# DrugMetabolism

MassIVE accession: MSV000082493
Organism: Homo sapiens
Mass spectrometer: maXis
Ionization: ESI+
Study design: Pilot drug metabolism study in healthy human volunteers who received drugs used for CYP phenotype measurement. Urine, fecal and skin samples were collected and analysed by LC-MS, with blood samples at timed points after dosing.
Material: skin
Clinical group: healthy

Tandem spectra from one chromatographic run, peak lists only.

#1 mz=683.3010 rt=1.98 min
285.117; 0.22
292.106; 0.08
299.106; 0.08
337.095; 0.10
365.137; 0.28
366.139; 0.16
366.178; 0.09
367.137; 0.15
377.022; 0.09
490.244; 0.10
536.252; 0.09
602.039; 0.09
681.086; 0.09
683.295; 1.00

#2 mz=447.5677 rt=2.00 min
123.043; 0.12
151.032; 0.22
189.083; 0.10
211.093; 0.09
231.968; 0.09
267.116; 0.09
303.087; 1.00
304.099; 0.22
326.012; 0.09
399.071; 0.09
415.018; 0.09
420.706; 0.09
430.523; 0.14
445.244; 0.11

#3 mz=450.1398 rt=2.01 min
135.046; 0.06
148.056; 0.11
151.036; 0.14
165.052; 0.10
193.045; 0.05
291.086; 0.06
293.176; 0.06
303.054; 0.09
303.089; 1.00
304.094; 0.27
305.089; 0.08
313.101; 0.06
375.960; 0.06
440.222; 0.06

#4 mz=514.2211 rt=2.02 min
84.038; 0.24
102.050; 0.41
148.057; 1.00
183.110; 0.60
199.074; 0.25
217.087; 0.19
235.091; 0.95
267.108; 0.23
400.659; 0.22
440.696; 0.29
496.207; 0.25
505.217; 0.80
505.710; 0.46
508.249; 0.19

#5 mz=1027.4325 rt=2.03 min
287.063; 0.03
290.138; 0.03
393.173; 0.03
477.971; 0.03
508.249; 0.04
536.240; 0.05
661.622; 0.04
665.289; 0.05
682.311; 0.05
688.480; 0.03
793.360; 0.04
863.351; 0.03
1011.434; 0.03
1027.434; 1.00

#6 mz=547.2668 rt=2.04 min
211.106; 0.09
337.057; 0.07
337.107; 1.00
338.109; 0.16
339.109; 0.07
433.208; 0.09
474.244; 0.08
525.201; 0.06
525.759; 0.07
537.692; 0.06
538.764; 0.06
539.261; 0.06
545.272; 0.09
547.267; 0.28

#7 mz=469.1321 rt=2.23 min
143.119; 0.03
199.103; 0.04
241.009; 0.04
250.047; 0.04
254.089; 0.04
261.107; 0.04
367.102; 0.05
395.215; 0.04
407.131; 0.08
407.160; 0.04
408.138; 0.04
426.717; 0.04
466.132; 0.06
469.132; 1.00

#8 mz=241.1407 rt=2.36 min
86.091; 0.04
99.042; 0.09
113.063; 0.07
124.108; 0.04
126.055; 0.16
132.100; 0.23
181.078; 0.04
185.978; 0.04
196.088; 0.06
197.126; 0.22
212.074; 0.04
225.122; 0.07
225.148; 0.05
241.143; 1.00

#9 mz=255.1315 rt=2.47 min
125.020; 0.05
132.104; 0.05
136.083; 0.04
139.103; 0.03
151.106; 0.04
195.065; 0.06
195.099; 1.00
196.100; 0.11
197.048; 0.03
199.053; 0.04
209.035; 0.03
239.131; 0.03
245.069; 0.03
252.052; 0.04

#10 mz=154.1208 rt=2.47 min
84.039; 0.05
107.087; 0.06
109.097; 0.05
110.102; 0.06
111.080; 0.06
113.956; 0.07
135.082; 0.08
135.112; 0.05
136.111; 0.11
140.055; 0.05
142.050; 0.06
143.041; 0.12
150.052; 0.05
154.119; 1.00

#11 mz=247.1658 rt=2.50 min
85.032; 0.16
131.079; 0.14
132.038; 0.16
145.129; 0.18
159.093; 0.15
160.994; 0.14
173.128; 0.19
183.075; 0.32
205.086; 0.15
213.111; 0.16
215.024; 0.16
227.103; 0.19
231.060; 0.18
247.165; 1.00

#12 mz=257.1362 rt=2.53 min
81.062; 0.06
111.080; 0.10
135.084; 0.07
139.112; 0.06
148.074; 0.05
167.942; 0.06
170.113; 0.05
177.096; 0.06
193.140; 0.05
209.059; 0.05
215.073; 0.07
217.002; 0.06
237.069; 0.05
257.138; 1.00
